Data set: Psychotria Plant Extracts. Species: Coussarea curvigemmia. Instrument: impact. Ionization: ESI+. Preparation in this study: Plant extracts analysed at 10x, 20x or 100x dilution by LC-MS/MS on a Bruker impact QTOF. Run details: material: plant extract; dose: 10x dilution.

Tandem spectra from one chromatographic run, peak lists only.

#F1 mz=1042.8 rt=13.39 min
108.0 7
147.9 7
159.0 12
227.0 100
294.9 8
362.9 36
386.7 7
430.9 15
431.9 8
498.9 19
503.2 7
564.3 8
685.4 13
819.2 9

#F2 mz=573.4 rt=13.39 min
191.9 6
227.0 10
242.9 5
248.1 5
262.8 6
302.2 4
330.9 4
370.1 7
371.2 4
405.0 6
433.5 7
524.2 8
571.7 5
573.4 100

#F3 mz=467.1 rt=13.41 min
108.0 9
130.0 24
136.1 9
175.0 11
226.7 11
258.9 13
266.1 11
292.8 9
307.3 10
399.2 10
406.9 9
465.4 10
467.1 100
467.4 12

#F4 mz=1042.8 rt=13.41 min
155.3 6
159.0 17
227.0 100
228.0 9
362.9 24
363.0 8
367.9 6
430.9 31
498.9 12
566.9 8
567.9 6
685.4 6
726.1 6
1042.6 7

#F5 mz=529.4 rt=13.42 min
102.0 8
124.8 10
130.0 6
159.0 8
160.0 8
202.9 5
226.9 13
336.9 7
354.2 7
362.6 9
493.3 6
527.1 6
529.4 100
529.6 6

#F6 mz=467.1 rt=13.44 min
130.0 8
144.9 7
149.0 8
156.1 7
159.0 14
252.1 7
268.2 9
269.0 8
282.9 7
285.8 9
363.0 8
421.8 8
452.0 7
467.1 100

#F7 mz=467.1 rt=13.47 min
130.0 9
176.8 7
180.2 7
198.0 8
199.0 7
227.0 15
236.9 8
242.3 8
329.3 9
346.0 8
362.1 8
395.9 7
467.1 100
467.4 8

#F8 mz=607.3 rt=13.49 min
433.2 13
446.2 24
447.2 13
459.2 14
460.2 44
461.2 44
462.2 18
473.2 13
505.2 16
519.2 20
533.3 13
547.3 47
548.3 20
607.3 100

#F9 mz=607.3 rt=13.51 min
433.2 17
434.2 13
445.2 14
447.2 15
460.2 25
461.2 28
474.2 12
505.2 13
506.2 12
519.3 14
520.2 12
547.3 39
548.3 12
607.3 100
